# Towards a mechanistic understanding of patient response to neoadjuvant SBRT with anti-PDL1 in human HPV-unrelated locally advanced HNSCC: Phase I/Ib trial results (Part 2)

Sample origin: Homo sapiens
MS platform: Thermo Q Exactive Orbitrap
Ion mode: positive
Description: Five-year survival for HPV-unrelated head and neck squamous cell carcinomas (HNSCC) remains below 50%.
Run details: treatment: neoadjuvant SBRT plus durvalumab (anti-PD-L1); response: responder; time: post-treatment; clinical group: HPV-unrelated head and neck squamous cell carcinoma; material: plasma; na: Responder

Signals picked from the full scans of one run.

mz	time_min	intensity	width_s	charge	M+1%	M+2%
325.937	3.90	2.4e5	9	-	-	-
125.964	3.90	1.8e5	7	-	-	-
92.006	3.90	1.5e5	5	-	-	-
131.024	3.90	1.3e5	3	-	-	-
73.532	3.90	1.0e5	2	-	-	-
202.973	3.90	3.3e5	9	-	-	-
113.518	3.90	3.0e5	12	-	-	-
176.492	3.90	7.8e4	4	-	-	-
313.426	3.91	8.7e4	6	-	-	-
72.937	3.91	3.2e5	4	-	-	-
81.045	3.92	3.0e5	15	-	-	-
280.915	3.92	2.8e5	8	-	-	-
241.883	3.92	2.5e5	6	-	-	-
244.000	3.92	1.9e5	9	-	-	-
176.013	3.92	9.7e4	2	-	-	-
150.988	3.92	9.4e4	3	-	-	-
241.001	3.92	2.8e5	6	-	-	-
311.855	3.92	2.5e5	9	-	-	-
129.536	3.92	1.7e5	19	-	-	-
89.002	3.92	1.3e5	3	-	-	-
341.923	3.92	1.2e5	3	-	-	-
217.954	3.92	1.1e5	3	-	-	-
103.011	3.92	1.0e5	2	-	-	-
313.907	3.92	8.9e4	2	-	-	-
526.006	3.92	8.8e4	6	-	-	-
150.128	3.92	6.2e4	2	-	-	-
129.951	3.93	5.6e4	2	-	-	-
157.006	3.93	4.3e5	7	-	-	-
375.878	3.93	4.2e5	9	-	-	-
486.960	3.93	1.9e5	10	-	-	-
312.854	3.93	1.2e5	9	-	-	-
341.854	3.93	8.7e4	4	-	-	-
308.857	3.94	4.4e5	6	-	-	-
171.959	3.94	4.3e5	17	-	-	-
320.885	3.94	3.9e5	10	-	-	-
96.961	3.94	3.6e5	5	-	-	-
310.855	3.94	3.4e5	3	-	-	-
119.025	3.94	3.2e5	9	-	-	-
133.927	3.94	3.1e5	10	-	-	-
135.992	3.94	3.0e5	13	-	-	-
323.882	3.94	3.0e5	5	-	-	-
217.984	3.94	2.3e5	3	-	-	-
197.037	3.94	2.3e5	7	-	-	-
145.035	3.94	2.1e5	24	-	-	-
190.967	3.94	2.0e5	7	-	-	-
105.520	3.94	1.7e5	10	-	-	-
165.994	3.94	1.4e5	3	-	-	-
112.956	3.94	1.4e5	6	-	-	-
123.532	3.94	1.4e5	14	-	-	-
223.014	3.94	1.3e5	8	-	-	-
338.907	3.94	1.3e5	8	-	-	-
242.022	3.94	1.2e5	10	-	-	-
187.981	3.94	1.2e5	10	-	-	-
184.023	3.94	1.1e5	5	-	-	-
178.026	3.94	1.1e5	7	-	-	-
144.043	3.94	1.1e5	3	-	-	-
125.956	3.94	1.1e5	9	-	-	-
168.994	3.94	9.8e4	4	-	-	-
173.953	3.94	9.1e4	9	-	-	-
169.983	3.94	9.1e4	4	-	-	-
95.973	3.94	8.5e4	8	-	-	-
129.934	3.94	8.0e4	2	-	-	-
183.985	3.94	4.2e5	10	-	-	-
103.955	3.94	1.9e5	13	-	-	-
202.010	3.94	1.7e5	10	-	-	-
121.023	3.94	1.6e5	4	-	-	-
107.517	3.94	1.5e5	11	-	-	-
147.984	3.94	1.5e5	3	-	-	-
329.006	3.94	1.4e5	9	-	-	-
209.025	3.94	1.2e5	6	-	-	-
122.964	3.94	1.2e5	6	-	-	-
92.006	3.94	1.2e5	4	-	-	-
114.967	3.95	3.8e5	11	-	-	-
142.980	3.95	1.0e5	3	-	-	-
243.038	3.95	7.9e4	3	-	-	-
161.494	3.95	2.4e5	8	-	-	-
142.962	3.95	1.8e5	8	-	-	-
114.518	3.95	1.6e5	4	-	-	-
150.988	3.95	1.1e5	8	-	-	-
193.006	3.95	9.9e4	13	-	-	-
181.993	3.96	1.3e5	11	-	-	-
145.985	3.96	2.8e5	12	-	-	-
99.010	3.97	4.0e5	7	-	-	-
96.960	3.97	3.3e5	1	-	-	-
90.007	3.98	4.3e5	8	-	-	-
193.504	3.98	2.3e5	11	-	-	-
92.006	3.98	1.3e5	2	-	-	-
105.954	3.98	1.1e5	13	-	-	-
212.986	3.98	4.2e5	12	-	-	-
142.991	3.98	3.6e5	18	-	-	-
166.004	3.98	3.2e5	11	-	-	-
326.920	3.98	3.2e5	7	-	-	-
290.886	3.98	3.1e5	7	-	-	-
333.914	3.98	2.4e5	3	-	-	-
316.891	3.98	2.0e5	3	-	-	-
277.859	3.98	1.6e5	5	-	-	-
169.006	3.98	1.4e5	10	-	-	-
187.984	3.98	1.3e5	15	-	-	-
275.938	3.98	1.3e5	7	-	-	-
113.007	3.98	1.2e5	5	-	-	-
300.920	3.98	1.0e5	2	-	-	-
129.951	3.98	9.9e4	14	-	-	-
67.996	3.98	9.9e4	8	-	-	-
151.980	3.98	8.7e4	4	-	-	-
180.044	3.98	7.1e4	3	-	-	-
287.979	3.99	3.4e5	10	-	-	-
81.520	3.99	2.9e5	6	-	-	-
222.016	3.99	2.8e5	10	-	-	-
234.956	3.99	2.7e5	11	-	-	-
322.883	3.99	2.2e5	3	-	-	-
193.989	3.99	1.9e5	18	-	-	-
376.379	3.99	1.5e5	4	-	-	-
169.484	3.99	1.3e5	6	-	-	-
119.957	3.99	1.2e5	16	-	-	-
115.979	3.99	9.9e4	5	-	-	-
138.495	3.99	7.3e4	4	-	-	-
290.912	3.99	6.6e4	2	-	-	-
120.025	3.99	4.4e5	2	-	-	-
72.937	3.99	4.3e5	2	-	-	-
153.011	3.99	3.3e5	9	-	-	-
139.963	3.99	3.2e5	10	-	-	-
126.955	3.99	2.9e5	14	-	-	-
247.943	3.99	2.6e5	6	-	-	-
313.928	3.99	2.5e5	3	-	-	-
127.972	3.99	2.0e5	3	-	-	-
119.523	3.99	1.9e5	3	-	-	-
193.999	3.99	1.8e5	6	-	-	-
332.911	3.99	1.7e5	3	-	-	-
327.918	3.99	1.6e5	5	-	-	-
289.889	3.99	1.6e5	5	-	-	-
189.980	3.99	1.4e5	15	-	-	-
217.954	3.99	1.3e5	3	-	-	-
102.066	3.99	1.3e5	3	-	-	-
188.512	3.99	1.2e5	12	-	-	-
229.011	3.99	1.2e5	3	-	-	-
100.932	3.99	9.5e4	8	-	-	-
113.020	3.99	9.1e4	4	-	-	-
341.923	3.99	8.9e4	5	-	-	-
152.047	3.99	8.6e4	3	-	-	-
232.005	3.99	7.2e4	2	-	-	-
125.529	4.00	4.3e5	10	-	-	-
294.862	4.00	3.5e5	10	-	-	-
173.956	4.00	3.2e5	10	-	-	-
140.962	4.00	2.7e5	8	-	-	-
197.001	4.00	2.6e5	10	-	-	-
129.959	4.00	2.3e5	9	-	-	-
169.997	4.00	2.2e5	18	-	-	-
117.024	4.00	1.9e5	7	-	-	-
212.012	4.00	1.4e5	10	-	-	-
87.004	4.00	1.4e5	12	-	-	-
151.996	4.00	1.3e5	9	-	-	-
137.964	4.00	1.1e5	12	-	-	-
303.883	4.00	7.8e4	2	-	-	-
175.492	4.00	2.2e5	9	-	-	-
114.518	4.00	9.9e4	3	-	-	-
404.816	4.00	8.9e4	9	-	-	-
168.995	4.00	8.1e4	2	-	-	-
125.964	4.01	2.6e5	13	-	-	-
296.860	4.01	1.3e5	11	-	-	-
96.515	4.01	1.1e5	5	-	-	-
197.013	4.01	1.1e5	9	-	-	-
124.977	4.01	8.5e4	4	-	-	-
99.514	4.01	7.7e4	4	-	-	-
194.117	4.01	6.8e4	3	-	-	-
250.075	4.02	8.1e4	7	-	-	-
138.980	4.02	7.9e4	4	-	-	-
133.033	4.02	1.8e5	4	-	-	-
79.042	4.02	1.2e5	14	-	-	-
166.476	4.02	9.8e4	7	-	-	-
88.503	4.02	9.6e4	3	-	-	-
89.002	4.02	7.4e4	1	-	-	-
147.970	4.03	2.2e5	11	-	-	-
214.003	4.03	2.0e5	20	-	-	-
139.075	4.03	6.9e4	1	-	-	-
169.002	4.03	1.7e5	20	-	-	-
302.896	4.03	5.5e4	3	-	-	-
70.991	4.04	6.1e4	4	-	-	-
127.967	4.04	4.0e5	18	-	-	-
113.518	4.04	2.0e5	4	-	-	-
155.974	4.04	2.0e5	15	-	-	-
109.989	4.04	1.4e5	2	-	-	-
325.881	4.04	9.1e4	3	-	-	-
184.933	4.04	7.2e4	8	-	-	-
299.912	4.05	3.8e5	10	-	-	-
224.076	4.05	3.6e5	13	-	-	-
197.992	4.05	3.5e5	14	-	-	-
349.007	4.05	3.3e5	30	-	-	-
138.480	4.05	2.6e5	12	-	-	-
168.484	4.05	2.3e5	12	-	-	-
200.991	4.05	2.1e5	14	-	-	-
167.982	4.05	2.1e5	11	-	-	-
201.991	4.05	2.0e5	10	-	-	-
267.901	4.05	1.9e5	12	-	-	-
161.003	4.05	1.9e5	16	-	-	-
276.896	4.05	1.9e5	13	-	-	-
295.896	4.05	1.8e5	10	-	-	-
297.861	4.05	1.8e5	6	-	-	-
307.889	4.05	1.6e5	16	-	-	-
306.891	4.05	1.6e5	15	-	-	-
91.009	4.05	1.5e5	6	-	-	-
